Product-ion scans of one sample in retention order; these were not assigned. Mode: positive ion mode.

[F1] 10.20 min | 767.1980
MZ = [101.071,101.093,175.127,263.188,326.223,447.283,467.310,737.492,740.513,740.839,741.846,752.495,764.171,764.511,764.851,765.030,765.173,765.511];
abundance = [999,183,196,254,504,178,277,299,236,490,268,174,624,384,455,192,223,254];

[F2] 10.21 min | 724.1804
MZ = [287.196,325.224,447.297,496.324,525.879,685.440,686.419,706.489,706.822,720.496,720.827,721.161,721.234,721.489,721.819,722.157,722.468,722.504];
abundance = [151,207,168,119,124,994,117,222,161,188,775,999,192,687,288,149,183,149];

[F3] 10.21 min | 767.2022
MZ = [101.072,123.051,233.176,330.896,431.785,441.196,525.339,691.470,691.883,737.502,738.465,740.511,741.171,759.729,764.181,764.518,764.848,765.524];
abundance = [510,500,383,372,393,372,457,361,361,861,372,425,404,393,999,850,914,914];

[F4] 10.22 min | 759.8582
MZ = [101.075,137.107,175.134,706.153,706.481,706.814,740.167,740.511,740.831,755.524,755.846,756.042,756.185,756.541,756.600,757.492,757.609,759.852];
abundance = [99,102,94,120,144,112,320,96,112,277,416,125,262,154,125,129,236,999];

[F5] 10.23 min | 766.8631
MZ = [101.070,220.135,335.224,349.088,467.310,496.332,518.335,563.381,707.161,726.001,740.188,740.500,740.837,741.169,744.517,764.177,764.261,764.834];
abundance = [581,320,336,343,403,336,328,328,455,373,380,663,343,708,343,999,500,470];

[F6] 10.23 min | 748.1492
MZ = [331.211,345.266,408.253,511.839,518.864,553.369,725.504,725.824,726.169,736.993,744.174,744.506,744.842,745.160,745.496,745.836,746.170,746.539];
abundance = [298,337,422,266,363,344,422,584,921,272,383,661,999,668,474,331,525,474];

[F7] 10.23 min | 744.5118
MZ = [137.102,371.240,706.159,711.165,725.505,725.831,726.167,726.503,740.174,740.509,740.774,740.839,741.043,741.176,741.509,741.834,742.181,744.510];
abundance = [30,25,37,25,29,77,40,27,62,604,41,999,27,691,202,117,41,97];

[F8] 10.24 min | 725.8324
MZ = [117.091,247.828,267.176,363.911,389.255,438.285,447.300,621.417,685.439,686.438,687.454,706.144,706.488,721.963,722.492,723.849,724.179,725.831];
abundance = [12,16,13,11,17,13,11,12,69,24,12,12,20,11,14,14,15,999];

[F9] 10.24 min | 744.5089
MZ = [137.110,281.848,725.493,725.833,726.144,726.502,740.169,740.506,740.683,740.772,740.842,741.174,741.513,741.846,742.171,742.220,742.515,744.505];
abundance = [36,42,108,141,42,37,54,610,40,45,999,652,237,121,27,34,54,105];

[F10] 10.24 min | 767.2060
MZ = [115.076,282.192,316.884,424.275,438.295,447.302,612.394,725.500,726.166,740.838,741.176,763.514,764.167,764.503,764.869,764.927,765.183,765.541];
abundance = [417,443,374,469,660,634,382,573,721,799,382,747,374,643,999,374,599,608];

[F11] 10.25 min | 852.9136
MZ = [132.988,526.341,663.117,740.159,755.183,759.523,769.539,772.003,779.527,809.717,848.593,849.245,849.902,850.596,850.900,851.030,851.254,852.905];
abundance = [170,180,201,175,185,211,196,170,170,201,170,329,288,299,273,196,216,999];

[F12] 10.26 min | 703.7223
MZ = [101.100,117.096,157.102,175.129,185.123,326.206,409.272,428.924,525.343,666.669,700.216,700.463,700.711,700.781,701.223,701.478,701.817,703.716];
abundance = [288,230,256,263,301,211,282,237,218,218,474,723,480,435,230,525,442,999];

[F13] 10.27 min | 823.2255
MZ = [108.089,186.125,244.162,429.316,518.867,769.850,770.200,789.797,818.886,819.223,819.532,819.592,819.917,820.096,820.580,820.915,821.595,823.228];
abundance = [107,99,159,102,165,239,115,99,195,439,107,434,132,291,274,102,126,999];

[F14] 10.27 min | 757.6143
MZ = [175.136,179.123,277.206,382.277,505.329,540.858,679.480,683.651,725.828,726.155,740.171,754.847,755.183,755.516,755.603,755.846,756.042,757.618];
abundance = [35,34,43,32,64,32,50,31,70,35,46,888,999,605,97,261,68,261];

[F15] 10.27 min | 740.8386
MZ = [101.096,275.693,359.236,393.189,445.287,525.350,583.917,679.472,725.482,736.750,737.234,737.495,737.577,738.517,738.859,739.021,739.190,740.841];
abundance = [28,22,33,22,27,34,27,27,29,37,33,37,24,42,75,43,40,999];

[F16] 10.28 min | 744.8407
MZ = [389.257,415.196,482.305,554.383,660.281,725.496,725.825,726.169,726.501,740.505,740.760,740.842,741.177,741.503,741.864,742.477,743.179,744.840];
abundance = [76,50,63,50,53,97,202,120,61,110,62,999,759,552,89,82,99,363];

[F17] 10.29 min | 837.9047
MZ = [249.115,725.495,740.507,741.998,788.846,819.223,833.218,833.574,833.811,833.881,834.235,834.409,834.574,835.095,835.590,835.879,836.227,837.898];
abundance = [77,105,77,89,103,105,91,178,72,91,115,110,82,150,96,150,147,999];

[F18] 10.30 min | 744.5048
MZ = [215.140,447.292,676.577,703.718,725.501,725.828,726.154,740.175,740.508,740.691,740.844,741.173,741.385,741.511,741.830,742.174,742.672,744.506];
abundance = [46,44,43,36,185,95,57,102,858,38,999,698,45,321,61,57,56,299];

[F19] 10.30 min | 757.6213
MZ = [101.096,233.170,387.250,583.390,621.412,706.168,725.830,740.167,744.017,753.721,754.510,754.846,755.181,755.517,755.608,755.850,756.042,757.613];
abundance = [57,57,56,63,60,83,83,52,63,52,102,999,829,597,114,282,122,671];

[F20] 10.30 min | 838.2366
MZ = [173.064,185.115,350.172,619.447,725.840,729.417,740.509,794.207,804.976,813.668,818.543,818.897,820.939,833.898,834.572,834.983,836.588,838.234];
abundance = [93,91,93,120,112,139,91,120,142,107,179,107,104,134,158,93,118,999];

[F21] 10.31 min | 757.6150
MZ = [359.246,378.936,389.254,438.314,447.291,503.296,563.370,640.431,714.624,740.166,740.507,753.848,754.509,754.842,755.175,755.510,755.845,757.617];
abundance = [60,63,67,59,95,69,69,61,59,102,101,89,59,478,921,532,344,999];

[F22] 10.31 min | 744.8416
MZ = [99.077,117.093,157.102,268.186,343.899,467.827,725.494,725.823,726.168,726.502,740.847,741.169,741.511,741.834,742.251,742.855,743.271,744.842];
abundance = [67,67,51,77,86,52,263,220,103,89,589,999,382,102,92,70,84,596];

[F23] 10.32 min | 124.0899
MZ = [83.062,124.087];
abundance = [71,999];

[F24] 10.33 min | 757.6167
MZ = [108.087,408.252,431.306,447.282,695.565,705.807,713.477,740.174,740.499,753.586,754.028,754.516,754.849,755.182,755.521,755.600,755.842,757.619];
abundance = [54,39,42,43,46,44,40,40,49,41,39,73,292,460,290,72,271,999];

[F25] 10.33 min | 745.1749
MZ = [233.175,247.155,252.156,329.732,343.900,409.301,641.992,725.501,725.833,726.178,726.505,741.167,741.506,741.844,742.182,743.007,743.534,745.170];
abundance = [132,140,125,136,121,136,151,445,327,331,176,503,423,680,213,290,217,999];

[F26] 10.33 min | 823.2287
MZ = [157.118,313.195,429.523,555.106,642.892,706.808,738.651,804.209,819.052,819.229,819.308,819.594,819.885,820.086,820.584,821.055,821.102,823.227];
abundance = [71,94,82,75,100,90,82,131,120,290,69,267,196,181,108,77,196,999];

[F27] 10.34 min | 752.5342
MZ = [157.123,217.112,281.846,305.875,331.207,409.265,460.306,548.383,725.815,726.161,726.511,749.502,749.599,749.835,750.176,750.839,751.009,752.525];
abundance = [284,347,298,437,270,291,423,270,291,278,284,534,270,999,673,458,305,437];

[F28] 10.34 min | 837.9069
MZ = [173.081,174.080,231.054,453.789,640.164,661.910,692.464,725.836,754.842,775.540,789.544,833.536,833.611,834.226,834.459,835.517,835.598,837.903];
abundance = [104,111,77,83,81,88,96,75,81,77,111,144,96,211,94,77,131,999];

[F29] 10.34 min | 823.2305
MZ = [433.278,729.015,756.210,763.510,764.849,768.862,774.553,803.551,818.909,819.224,819.583,819.903,820.083,820.613,820.889,821.508,821.572,823.223];
abundance = [51,57,50,51,47,54,63,106,131,108,154,66,51,90,66,62,171,999];

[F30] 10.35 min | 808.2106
MZ = [115.080,302.199,754.852,759.493,764.360,789.528,803.873,804.026,804.214,804.414,804.549,804.748,804.881,805.216,805.568,806.090,806.563,808.217];
abundance = [126,155,126,114,136,145,139,136,964,123,645,117,234,158,202,149,145,999];
